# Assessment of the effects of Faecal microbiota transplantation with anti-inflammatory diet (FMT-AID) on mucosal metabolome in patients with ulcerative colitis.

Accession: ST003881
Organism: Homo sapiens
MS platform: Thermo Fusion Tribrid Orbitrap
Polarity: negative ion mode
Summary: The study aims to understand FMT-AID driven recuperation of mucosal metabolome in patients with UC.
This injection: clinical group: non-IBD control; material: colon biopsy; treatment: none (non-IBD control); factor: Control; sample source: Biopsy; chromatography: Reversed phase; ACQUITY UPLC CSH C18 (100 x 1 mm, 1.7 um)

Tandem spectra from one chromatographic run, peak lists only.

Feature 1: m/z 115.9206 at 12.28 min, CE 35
**intense** 99.9255 115.9204
**faint** 83.9306 97.9311

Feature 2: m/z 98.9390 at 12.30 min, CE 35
**intense** 55.0186 66.0583 81.9530

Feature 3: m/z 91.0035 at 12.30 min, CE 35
**intense** 52.5726 55.8036 56.6254 65.4927 76.6291 84.1644

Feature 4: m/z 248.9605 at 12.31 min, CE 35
**intense** 112.9853
**faint** 79.9571 92.9199 197.9173

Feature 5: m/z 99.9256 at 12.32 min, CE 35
**intense** 50.0811 56.3592 59.7160 63.2317 70.5377 72.4981 78.8102 99.9256
**moderate** 81.8643

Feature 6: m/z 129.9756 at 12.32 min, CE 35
**intense** 61.9880
**moderate** 88.0402 100.9333
**faint** 98.9388

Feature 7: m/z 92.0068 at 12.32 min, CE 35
**intense** 57.0806 67.4165 71.4982 86.6538

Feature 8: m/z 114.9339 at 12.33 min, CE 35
**intense** 97.9310 114.9338
**moderate** 59.0136 74.0770 92.0042 105.9017

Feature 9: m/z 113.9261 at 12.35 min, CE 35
**intense** 68.9955 97.9311
**moderate** 56.6420 58.4150 59.2397 60.3118 65.2664 67.4515 70.5615 105.2649 113.9256

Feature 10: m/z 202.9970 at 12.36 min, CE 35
**intense** 79.9571 107.0373 170.9994
**moderate** 107.0329 119.1334 127.8700 156.9550

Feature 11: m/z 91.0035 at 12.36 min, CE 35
**intense** 51.4323 53.8042 59.0368 60.1347 80.8092 87.3493

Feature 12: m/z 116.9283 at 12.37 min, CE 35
**intense** 99.9255 116.9282
**faint** 73.0292 100.9256

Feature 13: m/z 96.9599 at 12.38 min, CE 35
**intense** 78.9587 79.9570 96.9598
**faint** 52.9670 59.0658 65.0975 67.9841 79.9345

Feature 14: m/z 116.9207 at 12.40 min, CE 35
**intense** 99.9255
**faint** 73.0291 100.9256

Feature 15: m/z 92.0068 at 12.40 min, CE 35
**intense** 73.8516 74.3716 78.5364

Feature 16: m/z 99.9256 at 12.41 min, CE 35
**intense** 62.0688 67.8881 71.0652 81.0068 99.9255

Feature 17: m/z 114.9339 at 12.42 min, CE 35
**intense** 97.9310 114.9338
**moderate** 67.0923 73.0581

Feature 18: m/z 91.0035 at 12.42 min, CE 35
**intense** 60.2111 63.8409 66.0957 67.1297 67.5475 71.3274 77.5988 79.9862

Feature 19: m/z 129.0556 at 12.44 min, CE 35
**intense** 98.9388
**moderate** 61.9881 85.0293 97.9310
**faint** 52.9509 81.9362

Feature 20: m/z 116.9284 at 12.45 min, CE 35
**intense** 99.9255 116.9282
**faint** 73.0291 100.9255

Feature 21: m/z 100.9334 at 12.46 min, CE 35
**intense** 83.9306 100.9333
**moderate** 68.0200

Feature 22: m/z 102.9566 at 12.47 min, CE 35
**intense** 63.2702 64.4292 80.9971 89.6963 91.9720

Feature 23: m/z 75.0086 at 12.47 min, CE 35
**intense** 75.0085
**moderate** 52.2519 60.6711 70.2711

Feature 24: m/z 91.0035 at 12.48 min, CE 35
**intense** 54.9208 57.9073

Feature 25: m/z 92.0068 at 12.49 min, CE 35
**intense** 50.2910 50.6372 51.0612 52.0665 65.4510 65.6011 70.5448

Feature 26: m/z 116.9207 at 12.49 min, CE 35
**intense** 99.9255
**faint** 73.0292 100.9256

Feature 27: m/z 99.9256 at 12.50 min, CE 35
**intense** 54.0612 56.9638 99.9255

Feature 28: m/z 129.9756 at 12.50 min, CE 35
**intense** 61.9880
**moderate** 88.0401 100.9334
**faint** 98.9389 112.8997

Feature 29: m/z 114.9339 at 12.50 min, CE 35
**intense** 97.9310 114.9338
**moderate** 53.6845 55.6493 70.6309 77.8068 90.4659 111.0509

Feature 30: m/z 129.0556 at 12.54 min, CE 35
**intense** 98.9388
**moderate** 61.9881 85.0291 97.9311
**faint** 70.8990 95.9101

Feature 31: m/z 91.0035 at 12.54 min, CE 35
**intense** 54.5849 72.7520 76.7287 84.2083 88.9515

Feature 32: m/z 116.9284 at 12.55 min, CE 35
**intense** 99.9255 116.9282
**faint** 73.0292 100.9256

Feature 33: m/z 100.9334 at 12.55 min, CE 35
**intense** 83.9306 93.0241 100.9333
**moderate** 71.9572

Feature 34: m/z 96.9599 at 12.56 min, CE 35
**intense** 78.9587 79.9570 96.9598
**faint** 60.9080

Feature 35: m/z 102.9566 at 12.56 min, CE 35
**intense** 57.0343 59.0136 63.0790 66.8939 77.8946

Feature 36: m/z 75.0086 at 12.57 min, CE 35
**intense** 75.0085
**moderate** 55.0850 60.5140 62.4066

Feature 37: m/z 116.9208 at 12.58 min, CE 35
**intense** 99.9255
**faint** 73.0292 100.9257

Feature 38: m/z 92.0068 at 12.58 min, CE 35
**intense** 52.3489 54.3758 64.3737 68.1499 68.2625 80.3428

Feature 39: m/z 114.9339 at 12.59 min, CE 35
**intense** 97.9310 114.9338
**moderate** 50.5001 51.6426 61.1376 61.6671 68.6015 70.3299 80.3030 93.6293

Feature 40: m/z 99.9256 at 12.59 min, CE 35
**intense** 57.9161 85.8787 99.9255

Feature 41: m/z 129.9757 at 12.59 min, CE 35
**intense** 61.9880
**moderate** 88.0400 100.9334
**faint** 98.9388

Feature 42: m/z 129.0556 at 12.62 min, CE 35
**intense** 98.9388
**moderate** 50.0795 61.9881 85.0292 97.9311 121.0910 127.1469

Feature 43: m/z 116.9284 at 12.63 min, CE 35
**intense** 99.9255 116.9282

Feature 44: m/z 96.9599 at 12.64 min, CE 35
**intense** 78.9587 79.9570 96.9598

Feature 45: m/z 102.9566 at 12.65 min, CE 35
**intense** 52.2484 57.0342 58.7395 59.0136 59.1834 60.6360 70.5775 71.9702 75.3662 83.3936

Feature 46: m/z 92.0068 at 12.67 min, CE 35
**intense** 52.5220 55.1147 57.4116 64.6947 70.2347 73.0892 78.1462 81.5932 82.9920 83.4304 86.9472

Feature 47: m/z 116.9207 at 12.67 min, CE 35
**intense** 99.9254
**faint** 73.0292

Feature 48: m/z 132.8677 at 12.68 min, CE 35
**intense** 100.9332 101.9334 102.9317 115.9203 132.8675
**moderate** 84.0089 84.1122 88.0021 99.9254 100.0681 102.9375

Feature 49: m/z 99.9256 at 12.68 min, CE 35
**intense** 53.3723 61.7569 65.4641 65.4920 70.6049 75.6358 77.1931 77.9510 87.3130 87.7980 99.9257

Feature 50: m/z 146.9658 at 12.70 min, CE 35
**intense** 61.9880
**faint** 102.9317

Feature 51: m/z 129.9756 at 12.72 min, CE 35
**intense** 61.9880
**moderate** 88.0400 100.9333

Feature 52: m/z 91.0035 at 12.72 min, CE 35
**intense** 51.9341 53.1146 71.6685

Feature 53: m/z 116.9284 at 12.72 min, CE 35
**intense** 99.9255 116.9282
**faint** 73.0291

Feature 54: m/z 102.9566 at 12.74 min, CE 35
**intense** 57.0343 59.0134 76.9445 89.9460

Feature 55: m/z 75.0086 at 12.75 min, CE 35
**intense** 75.0084

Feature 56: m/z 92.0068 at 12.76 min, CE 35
**intense** 58.8527 61.4625 82.6900 82.8582

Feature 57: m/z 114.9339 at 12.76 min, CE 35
**intense** 97.9310 114.9337
**moderate** 51.0162 56.9462 59.0137 59.0523

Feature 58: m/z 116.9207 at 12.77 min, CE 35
**intense** 99.9255
**faint** 73.0292

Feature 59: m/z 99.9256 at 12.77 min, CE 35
**intense** 56.9638 60.9910 63.0640 88.0476

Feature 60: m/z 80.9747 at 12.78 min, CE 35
**intense** 59.0805 75.9848 78.9588 80.9744

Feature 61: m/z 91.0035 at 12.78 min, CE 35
**intense** 56.7142 57.8818 63.6192

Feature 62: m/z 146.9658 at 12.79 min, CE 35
**intense** 61.9880
**faint** 102.9317

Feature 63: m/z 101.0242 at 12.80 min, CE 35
**intense** 51.5293 59.0927 60.2337 66.8436 72.0833
